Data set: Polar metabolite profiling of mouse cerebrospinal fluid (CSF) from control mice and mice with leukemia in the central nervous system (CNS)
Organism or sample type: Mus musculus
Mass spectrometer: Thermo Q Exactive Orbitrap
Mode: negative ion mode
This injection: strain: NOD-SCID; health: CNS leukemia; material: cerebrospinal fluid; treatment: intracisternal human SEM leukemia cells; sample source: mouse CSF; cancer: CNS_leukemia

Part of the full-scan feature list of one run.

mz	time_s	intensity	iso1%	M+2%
217.016	619	9.8e5	-	-
100.988	619	6.3e5	-	-
299.041	619	6.2e5	-	-
228.015	619	4.7e5	-	-
214.036	619	4.5e5	-	-
376.022	619	4.4e5	-	-
425.004	620	2.6e6	16	-
191.011	620	1.4e6	-	-
421.074	620	1.3e6	-	-
129.014	620	1.2e6	-	-
511.075	620	8.2e5	-	-
520.991	620	7.6e5	-	-
421.044	620	7.4e5	-	-
439.054	620	6.4e5	-	-
243.015	620	5.8e5	-	-
436.054	620	5.7e5	39	-
389.058	620	5.7e5	-	-
381.049	621	4.6e6	12	-
443.015	621	1.9e6	14	-
361.018	621	8.0e5	-	-
617.033	621	5.9e5	-	-
231.051	622	3.5e6	10	-
127.999	622	3.2e6	-	-
149.034	622	1.7e6	-	-
157.014	622	1.4e6	-	-
129.015	622	1.1e6	-	-
191.027	622	1.1e6	-	-
363.069	622	7.6e5	-	-
530.100	622	4.7e5	-	-
289.001	622	4.6e5	-	-
364.991	623	4.3e6	-	-
362.994	623	4.3e6	-	-
586.994	623	3.8e6	-	-
275.013	623	2.6e6	-	-
259.985	623	2.4e6	-	-
350.976	623	2.1e6	-	-
602.988	623	1.7e6	-	-
423.040	623	1.4e6	-	-
441.051	623	1.3e6	-	-
605.005	623	9.0e5	-	-
428.030	623	5.0e5	-	-
343.030	623	4.5e5	-	-
384.051	623	4.3e6	25	-
152.981	623	1.8e6	-	-
353.054	623	1.4e6	16	-
393.038	623	1.1e6	-	-
502.981	623	8.3e5	-	-
405.030	623	7.4e5	-	-
347.043	623	7.0e5	-	-
291.053	623	6.2e5	-	-
412.051	623	5.4e5	-	-
420.072	625	4.3e6	-	-
191.012	625	1.7e6	-	-
130.999	625	1.7e6	-	-
336.066	625	5.8e5	-	-
230.067	625	5.0e5	-	-
128.980	625	4.8e5	-	-
440.999	627	3.4e6	22	-
73.030	627	3.4e6	-	-
341.073	627	1.6e6	-	-
615.017	627	1.3e6	17	-
422.989	627	1.3e6	-	-
208.046	627	8.8e5	-	-
599.020	627	7.6e5	-	-
459.009	627	7.6e5	-	-
99.056	627	7.4e5	-	-
213.041	627	5.7e5	-	-
337.049	627	5.6e5	-	-
635.043	627	5.4e5	-	-
191.090	627	4.9e5	-	-
147.078	627	4.7e5	-	-
174.013	627	4.7e5	-	-
147.056	627	4.7e5	-	-
249.025	627	4.7e5	-	-
243.062	627	4.4e5	-	-
518.975	628	8.3e5	44	-
129.024	628	1.7e6	-	-
129.015	628	1.6e6	-	-
233.011	628	1.4e6	-	-
163.018	628	1.2e6	-	-
114.020	628	1.1e6	-	-
633.028	628	8.3e5	-	-
536.986	628	6.4e5	34	-
211.025	628	6.3e5	-	-
509.059	628	5.5e5	-	-
173.026	628	5.0e5	-	-
316.068	630	2.2e6	19	-
631.012	630	1.5e6	23	-
102.028	630	1.5e6	-	-
400.046	630	1.4e6	-	-
166.051	630	7.9e5	-	-
421.024	630	7.6e5	-	-
534.970	630	7.4e5	-	-
164.996	630	5.9e5	-	-
439.035	630	5.7e5	-	-
278.060	630	4.5e5	-	-
359.011	630	4.3e5	-	-
438.983	631	3.1e6	-	-
456.994	631	1.8e6	-	-
163.018	631	1.1e6	-	-
315.036	631	9.4e5	-	-
454.997	631	6.4e5	-	-
189.041	631	5.4e5	-	-
129.058	631	5.1e5	-	-
176.057	631	4.9e5	-	-
437.006	631	4.7e5	-	-
395.969	633	4.7e6	-	-
437.019	633	2.9e6	-	-
396.961	633	2.6e6	-	-
118.999	633	2.3e6	-	-
185.004	633	1.8e6	-	-
131.024	633	1.8e6	-	-
98.025	633	1.5e6	-	-
189.021	633	1.2e6	-	-
163.019	633	1.1e6	-	-
647.006	633	6.9e5	49	-
260.041	633	6.4e5	-	-
170.046	633	5.2e5	-	-
179.046	633	5.2e5	-	-
154.981	633	5.0e5	-	-
310.989	633	4.9e5	-	-
649.023	633	4.8e5	49	-
537.054	633	4.6e5	-	-
379.033	634	4.7e6	15	-
453.994	634	3.4e6	-	-
209.019	635	3.4e6	-	-
146.046	635	2.7e6	-	-
182.046	635	1.0e6	-	-
247.031	635	1.0e6	-	-
194.046	635	5.5e5	-	-
207.051	635	5.2e5	-	-
222.041	635	5.1e5	-	-
439.986	635	5.0e5	-	-
174.077	635	4.6e5	-	-
326.082	636	4.3e5	18	-
257.982	636	2.4e6	-	-
228.997	636	2.3e6	-	-
602.988	636	2.2e6	32	-
378.037	636	1.4e6	-	-
427.043	636	1.1e6	-	-
184.062	636	7.5e5	-	-
125.002	636	5.7e5	-	-
321.066	636	4.6e5	-	-
325.078	638	3.8e6	-	-
184.025	638	2.0e6	-	-
444.060	638	1.2e6	20	-
129.039	638	1.1e6	-	-
276.073	638	9.2e5	-	-
285.026	638	7.4e5	-	-
312.094	638	6.4e5	-	-
166.015	638	6.4e5	-	-
212.057	638	6.4e5	-	-
139.051	638	6.2e5	-	-
291.073	638	6.0e5	-	-
193.062	638	6.0e5	-	-
160.025	638	5.1e5	-	-
181.062	638	4.9e5	-	-
443.064	638	4.7e5	-	-
391.100	638	4.7e5	-	-
202.036	638	4.5e5	-	-
249.025	638	4.4e5	-	-
320.063	639	3.1e6	-	-
436.976	639	1.7e6	-	-
251.041	639	9.5e5	-	-
257.982	639	4.4e6	-	-
228.052	639	3.2e6	17	-
351.038	639	2.9e6	-	-
140.012	639	2.8e6	-	-
602.988	639	2.8e6	-	-
307.067	639	2.8e6	13	-
302.052	639	2.5e6	-	-
257.031	639	2.3e6	13	-
140.035	639	1.6e6	-	-
242.031	639	1.5e6	-	-
259.985	639	1.3e6	-	-
364.992	639	1.3e6	-	-
205.036	639	1.1e6	-	-
276.988	639	9.4e5	-	-
426.938	639	8.9e5	-	-
193.992	639	6.5e5	-	-
95.980	639	6.4e5	-	-
350.042	639	6.3e5	-	-
586.993	639	5.8e5	-	-
349.042	639	5.7e5	-	-
166.054	639	4.9e5	-	-
230.067	639	4.7e5	-	-
318.047	639	4.6e5	-	-
155.035	639	4.5e5	-	-
392.986	639	4.4e5	-	-
103.004	641	5.4e6	-	-
376.021	641	5.2e6	-	-
88.988	641	4.7e6	-	-
394.032	641	4.5e6	-	-
110.025	641	4.2e6	-	-
369.032	641	3.1e6	16	18
387.042	641	1.7e6	17	-
426.983	641	1.6e6	-	-
410.988	641	1.2e6	-	-
458.040	641	5.0e5	-	-
305.033	641	4.6e5	-	-
